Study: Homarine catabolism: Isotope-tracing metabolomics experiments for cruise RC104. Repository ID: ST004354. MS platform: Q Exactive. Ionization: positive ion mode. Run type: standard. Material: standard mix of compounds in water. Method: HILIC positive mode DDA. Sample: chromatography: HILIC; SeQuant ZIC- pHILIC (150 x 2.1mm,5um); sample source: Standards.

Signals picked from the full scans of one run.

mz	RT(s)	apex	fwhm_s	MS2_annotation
223.0633	615	9.8e4	16
278.0925	615	4.2e4	15
73.0848	615	4.0e4	96
255.1072	617	5.3e4	18	C9H19O8+
318.1032	618	6.1e4	16
82.0143	619	1.6e5	10
115.0587	620	3.7e4	7
193.0528	626	1.7e5	20
82.0143	627	1.8e5	11
151.0422	631	2.7e7	16	C5H11O3S+
120.0479	631	4.5e4	14
90.0554	632	1.8e6	14
79.0218	632	1.2e6	16
152.0417	632	2.1e5	14
194.0774	634	7.5e4	16
246.0821	638	1.8e5	15
205.0682	638	3.6e4	12
84.0579	638	3.6e4	43
115.0589	639	3.6e4	18
229.0878	655	8.2e4	15
102.1281	655	6.4e4	57
260.0548	658	9.1e4	18
219.0283	658	8.7e4	17
178.0144	658	4.4e4	17
295.0592	658	3.4e4	14
156.0324	660	1.8e6	17	C3H10NO4S+
199.0413	660	9.6e4	54
173.0590	660	8.1e4	16
182.0481	660	5.0e4	19
138.0219	663	3.5e4	18
152.0472	666	1.1e5	32
118.0865	670	2.2e5	5
132.1019	670	2.1e5	5
143.0815	670	1.8e5	5
135.0474	670	1.7e5	5
151.0423	670	9.7e4	5
138.0549	670	8.1e4	6
74.0607	675	6.8e4	30
183.0614	675	3.6e4	26
120.0657	679	9.2e5	27	C4H10NO3+
115.0595	679	3.5e4	19
293.0914	684	6.2e4	18
127.0325	684	4.9e4	19
230.0956	685	1.7e6	18	Ergothioneine, C9H15N3O2S [M+H]+
245.1065	685	3.2e5	16	C9H17N4O2S+
114.5586	685	2.6e5	517
94.5471	685	2.4e5	231
186.1059	685	1.9e5	16	C8H16N3S+
261.1014	685	4.8e4	18
184.0902	685	3.8e4	19
244.0749	685	3.5e4	16
229.0878	686	7.5e4	18
88.0398	686	7.5e4	22
159.0764	688	1.8e6	15	5-hydroxyectoine, C6H10N2O3 [M+H]+
165.0508	688	4.5e4	69
138.0274	688	4.2e4	141
102.0553	688	4.1e4	37
252.0827	688	3.4e4	21
148.0603	689	1.2e6	22	C5H10NO4+
101.1077	689	4.9e4	71
190.0709	691	1.2e6	22
411.0660	691	4.4e4	21
179.0538	692	4.3e4	191
235.1287	693	4.5e5	21
664.1163	693	4.4e5	19
348.0701	693	4.0e5	19
84.0449	693	1.4e5	22
130.0499	695	8.0e5	23
172.0603	695	1.1e5	21
171.0763	695	3.8e4	21
686.0852	696	3.6e4	22
123.0553	698	2.3e5	25
332.5615	698	6.4e4	22
136.0618	699	3.4e5	26
227.1137	701	9.2e5	25	Carnosine, C9H14N4O3 [M+H]+
290.1096	701	4.7e4	23
154.0168	703	1.9e5	20
217.0127	703	5.5e4	19
253.1294	703	4.1e4	22
110.0716	704	5.4e4	26
141.0004	704	5.1e4	78
90.0555	714	1.3e6	16
116.0708	718	8.2e4	24
130.0863	719	1.3e5	17
244.0600	719	5.0e4	24
164.0801	719	4.7e4	42
112.0759	719	4.4e4	17
104.0709	720	4.8e6	17
86.0606	720	7.2e5	16
140.0375	720	4.8e5	28	C3H10NO3S+
69.0342	720	7.5e4	16
208.0930	720	4.8e4	14
166.0530	720	4.0e4	24
80.0501	721	3.7e4	26
164.0533	721	3.5e4	32
95.0496	723	4.1e4	18
260.1506	724	4.0e4	26
162.0760	725	1.0e6	18
144.0655	725	2.5e5	19
75.1004	725	6.4e4	202
